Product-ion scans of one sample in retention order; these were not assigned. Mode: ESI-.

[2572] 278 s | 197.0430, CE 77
strong (>30%): 61.988
medium (5-30%): 76.970 126.056 134.866 178.984
weak (<5%): 45.993 54.048 112.985 154.948

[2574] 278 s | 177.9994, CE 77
strong (>30%): 61.988 66.010 89.024 105.936
medium (5-30%): 42.071 88.103 103.957 120.970 123.899 139.816 150.042

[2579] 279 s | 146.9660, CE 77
strong (>30%): 61.988
weak (<5%): 45.993 57.976 146.966

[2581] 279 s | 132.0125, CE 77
strong (>30%): 132.013
medium (5-30%): 45.074 47.147 71.251 73.403 86.368
weak (<5%): 44.153 56.675 64.733 65.321 76.167 91.286 97.363 109.839

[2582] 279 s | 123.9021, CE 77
strong (>30%): 123.902
weak (<5%): 41.999 48.944 61.988 90.095

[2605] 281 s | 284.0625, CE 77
strong (>30%): 61.988
medium (5-30%): 59.014
weak (<5%): 53.923 216.003

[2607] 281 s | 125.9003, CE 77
strong (>30%): 125.900
weak (<5%): 41.015 41.999 44.998 60.031 65.999

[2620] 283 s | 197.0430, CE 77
strong (>30%): 61.988
medium (5-30%): 126.056 134.866 178.984
weak (<5%): 45.993 59.014 76.970 154.948 171.995

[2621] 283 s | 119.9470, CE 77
strong (>30%): 61.988
medium (5-30%): 119.947
weak (<5%): 43.975 45.993 46.032 55.962 62.931 79.957

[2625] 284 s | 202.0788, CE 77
strong (>30%): 59.014 114.936 144.870
medium (5-30%): 61.988 85.089 116.929 117.025 117.037 160.977 174.993

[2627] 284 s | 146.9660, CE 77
strong (>30%): 61.988
weak (<5%): 45.993 57.976 146.966

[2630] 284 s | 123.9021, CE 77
strong (>30%): 123.902
weak (<5%): 61.988

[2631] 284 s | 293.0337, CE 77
strong (>30%): 220.147 221.155 236.106
medium (5-30%): 56.896 61.988 77.933 79.958 89.025 119.947 121.005 126.905 192.116

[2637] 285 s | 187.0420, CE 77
strong (>30%): 115.021 187.042
medium (5-30%): 43.000
weak (<5%): 61.988 71.014 89.024 125.098 137.941

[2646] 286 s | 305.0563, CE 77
strong (>30%): 61.988
medium (5-30%): 153.031 243.062
weak (<5%): 79.981 113.036 135.946 183.042 245.172

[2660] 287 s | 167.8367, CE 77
strong (>30%): 132.868
medium (5-30%): 167.836
weak (<5%): 40.057 56.015 91.097

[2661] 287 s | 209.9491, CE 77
strong (>30%): 61.988 209.949
medium (5-30%): 78.959 152.996
weak (<5%): 53.074 111.020 122.165 148.957 167.885

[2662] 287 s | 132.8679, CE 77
strong (>30%): 132.868
weak (<5%): 43.000 44.998 59.014 60.946 65.014 71.014 107.036 115.021 115.921

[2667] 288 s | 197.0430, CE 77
strong (>30%): 61.988
medium (5-30%): 134.866 178.984
weak (<5%): 45.994 54.976 67.942 76.970 85.974 126.057

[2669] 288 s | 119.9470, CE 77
strong (>30%): 61.988
medium (5-30%): 119.947
weak (<5%): 45.993 66.095 79.957

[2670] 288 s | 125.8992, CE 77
strong (>30%): 125.900
medium (5-30%): 82.030
weak (<5%): 41.015 41.999 98.025

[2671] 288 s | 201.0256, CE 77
strong (>30%): 59.014
medium (5-30%): 61.988 157.036 201.026
weak (<5%): 112.895 115.021 126.020 135.945 156.872 164.926

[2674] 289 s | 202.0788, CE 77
strong (>30%): 59.014 114.936
medium (5-30%): 61.988 154.828 170.797 172.178

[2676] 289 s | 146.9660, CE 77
strong (>30%): 61.988
weak (<5%): 45.993 57.976 146.966

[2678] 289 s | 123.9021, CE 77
strong (>30%): 123.902
weak (<5%): 41.999 61.988 94.030

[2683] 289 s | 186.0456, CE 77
strong (>30%): 115.021
medium (5-30%): 43.000 71.014 137.941
weak (<5%): 47.057 57.908 61.955 61.988 91.118 97.953

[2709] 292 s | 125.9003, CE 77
strong (>30%): 125.900
medium (5-30%): 82.030
weak (<5%): 41.015 41.999 65.998

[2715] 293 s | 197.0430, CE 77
strong (>30%): 61.988
medium (5-30%): 76.970 134.866 178.984
weak (<5%): 45.994 70.030 126.056 133.099 134.048 136.917 154.948 161.165 178.146

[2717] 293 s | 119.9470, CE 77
strong (>30%): 61.988
medium (5-30%): 79.957 119.947
weak (<5%): 45.994 62.086 90.932

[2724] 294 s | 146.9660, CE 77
strong (>30%): 61.988
weak (<5%): 45.993 57.976 103.957 146.966

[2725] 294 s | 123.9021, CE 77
strong (>30%): 123.902
weak (<5%): 61.988

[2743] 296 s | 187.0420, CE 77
strong (>30%): 115.021 187.042
medium (5-30%): 43.000 137.940
weak (<5%): 61.988 71.014 108.842 121.062

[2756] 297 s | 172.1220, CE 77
strong (>30%): 73.015 154.089 172.122
weak (<5%): 41.998 61.988 88.041 126.094 153.105 154.947

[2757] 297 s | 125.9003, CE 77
strong (>30%): 125.900
medium (5-30%): 82.030
weak (<5%): 41.014 41.999

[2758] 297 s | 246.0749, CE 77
strong (>30%): 147.045 164.072
medium (5-30%): 72.009
weak (<5%): 59.014 123.902

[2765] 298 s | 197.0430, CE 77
strong (>30%): 61.988
medium (5-30%): 178.984
weak (<5%): 45.994 55.986 76.970 84.995 106.097 126.056 134.048 134.865 153.092 184.961

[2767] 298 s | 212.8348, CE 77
strong (>30%): 114.936 123.902
medium (5-30%): 113.036 212.835
weak (<5%): 74.025 85.041 99.009 123.057 124.041 141.067 167.046 197.992

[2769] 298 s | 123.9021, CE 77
strong (>30%): 123.902
weak (<5%): 61.988

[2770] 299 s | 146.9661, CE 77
strong (>30%): 61.988
weak (<5%): 45.993 57.976 103.957 146.966

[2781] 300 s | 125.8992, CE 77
strong (>30%): 125.900
weak (<5%): 82.030

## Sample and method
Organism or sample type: Mus musculus
MS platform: Thermo orbitrap exploris 240
Run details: material: differentiated brown adipocytes; genotype: control (empty vector); treatment: unlabeled BCAA; chromatography: HILIC; ACQUITY UPLC BEH Amide (100 × 2.1mm, 1.7um)
Data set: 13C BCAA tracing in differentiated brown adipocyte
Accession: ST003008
